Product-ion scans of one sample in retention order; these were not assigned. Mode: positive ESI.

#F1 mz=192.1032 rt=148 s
strong (>30%): 150.091 192.103
medium (5-30%): 106.067 107.049 108.082 134.062 134.942 135.045 149.085 151.098

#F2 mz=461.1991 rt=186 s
strong (>30%): 461.201
medium (5-30%): 459.188

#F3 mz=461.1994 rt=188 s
strong (>30%): 459.185 461.202
weak (<5%): 120.080

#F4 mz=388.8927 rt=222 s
strong (>30%): 205.133
medium (5-30%): 178.121 206.136
weak (<5%): 145.049 149.025 157.100 202.112 292.906 352.874 368.872 370.887

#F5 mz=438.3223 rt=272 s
strong (>30%): 298.202 338.234 438.324
medium (5-30%): 195.142 339.236
weak (<5%): 196.144 202.104 299.204 368.881

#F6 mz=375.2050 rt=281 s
strong (>30%): 375.205
medium (5-30%): 135.062 308.915 310.922 312.914 331.220 336.881 354.888 356.875 373.187
weak (<5%): 330.922 372.876

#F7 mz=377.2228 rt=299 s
strong (>30%): 377.221
medium (5-30%): 303.149 331.216 375.206
weak (<5%): 285.140 290.901 299.906 308.907 311.112 329.124 330.888 330.926

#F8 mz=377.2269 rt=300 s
strong (>30%): 377.222
medium (5-30%): 285.140 303.145 308.908 329.129 330.924 375.217
weak (<5%): 234.180 294.904 311.123 313.209

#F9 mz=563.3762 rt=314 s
strong (>30%): 563.377
medium (5-30%): 184.073
weak (<5%): 104.110 185.079 503.214 542.322 543.324 546.261

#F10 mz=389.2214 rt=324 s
strong (>30%): 389.221
weak (<5%): 184.077 368.884 370.886 372.882

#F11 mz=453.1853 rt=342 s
strong (>30%): 453.183
medium (5-30%): 119.086 124.991 160.007 161.015 173.015 184.076 197.031 219.051 227.045 240.050 258.979 319.088 328.094 386.125 387.128
weak (<5%): 182.023 210.038 232.043 319.123

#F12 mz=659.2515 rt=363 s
strong (>30%): 479.187 497.198 498.203
medium (5-30%): 184.074 480.190 499.203
weak (<5%): 245.102 343.194 361.208 481.193 497.125 501.190 659.243

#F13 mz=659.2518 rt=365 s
strong (>30%): 479.185 497.200
medium (5-30%): 184.075 480.191 498.200
weak (<5%): 499.198 659.252

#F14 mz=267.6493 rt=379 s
strong (>30%): 125.001 136.932 154.944 172.951 184.074 190.965
medium (5-30%): 86.098 98.982 104.106 112.992 118.922 130.026 131.004 133.066 135.924 149.011 150.038 151.007 162.950 180.958 181.026 185.073 198.968 210.976 216.978 217.991 228.979 240.102 246.989

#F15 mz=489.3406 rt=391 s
strong (>30%): 489.341
medium (5-30%): 184.075 269.252 478.328
weak (<5%): 86.096 104.106 125.000 154.942 190.966 210.966 228.976 246.986 266.285 267.291 270.255 335.185 344.651 401.171 419.175 428.849 435.220 437.191 438.195 451.214 453.227 475.211 479.333

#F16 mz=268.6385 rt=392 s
strong (>30%): 104.108 136.932 154.943 172.953 184.075 216.980
medium (5-30%): 86.098 112.992 118.920 125.000 131.003 139.034 148.037 149.014 162.948 170.915 180.958 188.927 190.963 192.957 198.968 200.978 208.974 210.971 217.987 228.980 240.037 246.990
weak (<5%): 109.103 166.065 167.023 234.984

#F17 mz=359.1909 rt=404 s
strong (>30%): 341.181 359.192
medium (5-30%): 97.968 125.000 128.987 137.029 139.008 163.014 167.040 183.036 184.077 211.028 217.042 219.057 228.983 229.040 265.075 342.185 343.192 344.201
weak (<5%): 86.098 129.990 133.989 136.932 147.000 148.007 166.022 172.953 190.968 193.020 228.067 236.072 241.077 246.991 247.065 254.089

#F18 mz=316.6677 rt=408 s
strong (>30%): 124.999 155.003 163.016 173.013 184.075 191.024
medium (5-30%): 86.098 98.983 112.993 131.003 136.932 136.996 149.015 149.061 154.941 172.951 174.019 181.029 190.965 192.024 198.968 209.036 216.979 232.937 258.040
weak (<5%): 193.037 283.264

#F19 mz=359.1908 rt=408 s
strong (>30%): 341.179 359.191
medium (5-30%): 97.969 110.976 115.980 125.001 163.016 184.075 187.030 190.967 193.022 211.031 217.041 228.978 229.041 235.057 243.090 246.991 247.065 254.082 265.074 296.240 316.999 335.007 342.183 343.187
weak (<5%): 104.110 136.932 141.022 154.942 165.009 201.044 210.054 228.066 256.265 342.250

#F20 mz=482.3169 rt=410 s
strong (>30%): 283.265
medium (5-30%): 284.268 341.307 482.315
weak (<5%): 244.087 285.274 342.309

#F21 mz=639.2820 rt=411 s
strong (>30%): 184.074 639.282
medium (5-30%): 185.079 283.262 335.006 391.033 459.220 477.231 478.232 495.238 549.253
weak (<5%): 86.098 210.967 228.978 284.267 316.992 373.021 421.206 460.223 468.222 476.235 496.243 549.753 550.250 583.253 636.416 637.399 637.427

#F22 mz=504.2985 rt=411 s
strong (>30%): 283.265
medium (5-30%): 102.092 284.268 341.307 380.313 504.297
weak (<5%): 104.107 120.966 164.009 184.075 285.272 461.264

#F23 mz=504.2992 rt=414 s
strong (>30%): 283.265
medium (5-30%): 102.091 184.074 284.267 341.306 380.313 504.297
weak (<5%): 104.109 120.963 164.010 285.274 342.309 433.194 461.270 477.222

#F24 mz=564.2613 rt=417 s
strong (>30%): 184.074 283.264 477.230 495.239
medium (5-30%): 190.965 201.115 210.968 215.999 228.980 246.990 284.272 286.001 341.308 459.215 476.239 478.234 496.245 520.269 534.252 535.252 538.289 561.388
weak (<5%): 136.934 172.956 192.959 331.214 342.310 421.199 461.260 468.724 477.733 479.232 506.356 513.253 521.282 564.263

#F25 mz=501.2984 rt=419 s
strong (>30%): 341.306 461.264
medium (5-30%): 120.967 195.004 283.265 308.944 342.311 443.253 462.270 477.230 495.239
weak (<5%): 145.998 154.942 172.955 176.993 184.073 228.980 284.270 326.955 364.970 381.295 478.232 498.315

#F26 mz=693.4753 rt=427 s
strong (>30%): 184.074 693.475
medium (5-30%): 104.107 185.077 341.305
weak (<5%): 125.001 311.296 477.226 511.360 524.376 543.346

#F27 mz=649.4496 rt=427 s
strong (>30%): 184.075 649.450
medium (5-30%): 646.409
weak (<5%): 125.001 185.077 647.398

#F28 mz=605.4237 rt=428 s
strong (>30%): 184.074 605.424
medium (5-30%): 104.108 342.310
weak (<5%): 86.097 125.000 155.012 185.075 216.986 254.994 262.049 341.307 343.312 447.220 463.301 465.234 477.228 478.234 487.277 495.239 503.247 506.293 510.770 562.321

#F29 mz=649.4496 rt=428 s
strong (>30%): 184.075 649.450
medium (5-30%): 185.079 463.308 511.365
weak (<5%): 104.108 124.999 245.104 464.312 587.298 646.401 647.374

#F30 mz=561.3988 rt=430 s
strong (>30%): 561.398
medium (5-30%): 184.075 477.232 495.241
weak (<5%): 104.109 201.114 228.982 279.263 313.277 341.306 421.211 459.215 468.228 478.239 479.248 496.240 506.362 513.282 534.254

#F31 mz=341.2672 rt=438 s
strong (>30%): 283.266 341.268
medium (5-30%): 112.992 125.004 136.932 163.015 170.998 171.034 172.954 184.073 189.007 190.962 207.020 228.979 246.992 284.266 335.007

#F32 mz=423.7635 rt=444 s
strong (>30%): 86.098 125.000 163.017 184.075 269.107 287.118 351.186 369.197 387.206 419.257
medium (5-30%): 85.028 104.107 180.957 181.027 231.093 247.087 251.099 257.107 259.126 264.270 270.111 273.100 287.077 288.115 311.297 313.208 331.217 332.220 333.169 337.201 352.190 355.213 370.197 373.227 388.206 420.257

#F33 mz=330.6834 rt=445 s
strong (>30%): 86.097 155.003 163.016 173.014 184.074 191.024
medium (5-30%): 112.992 125.001 131.003 136.931 149.011 154.943 172.957 174.021 181.023 190.962 192.026 195.014 198.972 209.036 228.984 311.297 328.387

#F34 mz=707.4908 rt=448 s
strong (>30%): 184.074 707.490
medium (5-30%): 311.294
weak (<5%): 125.000 185.077 341.305 504.269 519.372 649.347 660.424 704.451 705.499

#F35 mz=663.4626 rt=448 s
strong (>30%): 663.465
medium (5-30%): 184.074
weak (<5%): 125.000 185.076 204.031 311.296 341.305 368.352 479.332 572.253

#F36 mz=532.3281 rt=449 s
strong (>30%): 311.296 532.329
medium (5-30%): 102.092 312.299 408.346
weak (<5%): 222.042 313.302

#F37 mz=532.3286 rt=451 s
strong (>30%): 311.296 532.329
medium (5-30%): 102.092 312.299 408.346
weak (<5%): 313.302

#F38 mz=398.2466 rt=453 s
strong (>30%): 398.246
medium (5-30%): 184.074 297.279 298.288 311.292
weak (<5%): 217.107 283.261

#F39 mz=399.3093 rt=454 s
strong (>30%): 399.309
weak (<5%): 143.086 163.017 184.072 283.264 297.279 311.296

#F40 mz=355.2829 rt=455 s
strong (>30%): 355.283
medium (5-30%): 247.084 303.185 317.180 335.192
weak (<5%): 163.018 172.953 285.174

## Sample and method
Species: Mus musculus
Acquired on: impact
Preparation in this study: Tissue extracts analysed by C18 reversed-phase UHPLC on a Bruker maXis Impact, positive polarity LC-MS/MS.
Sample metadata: treatment: GBS colonization; method: C18 RP-UHPLC positive maXis Impact; material: uterus
